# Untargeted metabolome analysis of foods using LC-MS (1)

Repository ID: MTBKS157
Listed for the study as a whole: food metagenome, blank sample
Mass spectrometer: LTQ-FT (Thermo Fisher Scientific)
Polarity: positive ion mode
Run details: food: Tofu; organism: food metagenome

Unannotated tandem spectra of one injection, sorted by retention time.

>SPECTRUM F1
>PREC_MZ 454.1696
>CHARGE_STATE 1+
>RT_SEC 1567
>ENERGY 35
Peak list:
<p m="243.825" h="12"/>
<p m="288.928" h="100"/>
<p m="303.153" h="7"/>
<p m="341.418" h="47"/>
<p m="365.200" h="7"/>
<p m="371.856" h="33"/>
<p m="417.739" h="19"/>
<p m="424.403" h="18"/>
<p m="433.413" h="8"/>
<p m="436.531" h="12"/>
<p m="438.767" h="8"/>
<p m="445.288" h="83"/>

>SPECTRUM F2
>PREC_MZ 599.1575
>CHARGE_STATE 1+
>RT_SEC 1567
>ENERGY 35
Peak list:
<p m="311.235" h="100"/>
<p m="525.978" h="22"/>
<p m="527.934" h="10"/>

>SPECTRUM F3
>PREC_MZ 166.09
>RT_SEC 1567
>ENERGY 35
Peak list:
<p m="119.987" h="100"/>
<p m="148.909" h="8"/>

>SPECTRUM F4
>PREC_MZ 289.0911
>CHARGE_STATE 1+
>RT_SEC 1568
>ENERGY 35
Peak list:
<p m="126.951" h="97"/>
<p m="128.037" h="100"/>
<p m="249.073" h="3"/>
<p m="254.194" h="2"/>
<p m="259.946" h="3"/>
<p m="272.163" h="6"/>
<p m="275.085" h="3"/>
<p m="280.702" h="8"/>

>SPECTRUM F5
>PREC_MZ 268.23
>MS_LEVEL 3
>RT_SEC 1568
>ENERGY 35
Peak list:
<p m="212.116" h="100"/>
<p m="252.153" h="5"/>

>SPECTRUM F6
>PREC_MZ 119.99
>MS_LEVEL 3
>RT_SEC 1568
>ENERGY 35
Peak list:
<p m="93.064" h="100"/>
<p m="102.830" h="71"/>

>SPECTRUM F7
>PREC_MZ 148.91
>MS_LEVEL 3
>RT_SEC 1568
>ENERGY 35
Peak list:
<p m="130.948" h="100"/>

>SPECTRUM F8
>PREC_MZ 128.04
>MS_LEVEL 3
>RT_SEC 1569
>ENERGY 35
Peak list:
<p m="89.189" h="100"/>

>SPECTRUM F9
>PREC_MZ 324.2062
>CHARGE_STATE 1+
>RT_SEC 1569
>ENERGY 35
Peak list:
<p m="212.186" h="3"/>
<p m="268.150" h="100"/>

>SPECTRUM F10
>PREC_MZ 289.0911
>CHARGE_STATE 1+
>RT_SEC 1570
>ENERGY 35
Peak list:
<p m="126.967" h="78"/>
<p m="128.028" h="100"/>
<p m="258.941" h="2"/>
<p m="272.080" h="11"/>
<p m="272.940" h="2"/>

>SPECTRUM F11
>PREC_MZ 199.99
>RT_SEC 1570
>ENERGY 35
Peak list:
<p m="158.834" h="100"/>
<p m="182.010" h="2"/>

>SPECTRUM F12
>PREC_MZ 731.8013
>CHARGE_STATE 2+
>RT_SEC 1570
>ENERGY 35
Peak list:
<p m="390.362" h="17"/>
<p m="527.954" h="17"/>
<p m="623.926" h="29"/>
<p m="657.411" h="24"/>
<p m="667.950" h="27"/>
<p m="679.666" h="33"/>
<p m="682.641" h="41"/>
<p m="700.885" h="33"/>
<p m="709.664" h="98"/>
<p m="710.401" h="48"/>
<p m="714.069" h="35"/>
<p m="717.991" h="22"/>
<p m="722.892" h="100"/>
<p m="723.649" h="47"/>
<p m="739.979" h="33"/>
<p m="1118.477" h="45"/>
<p m="1334.817" h="39"/>
<p m="1335.692" h="26"/>
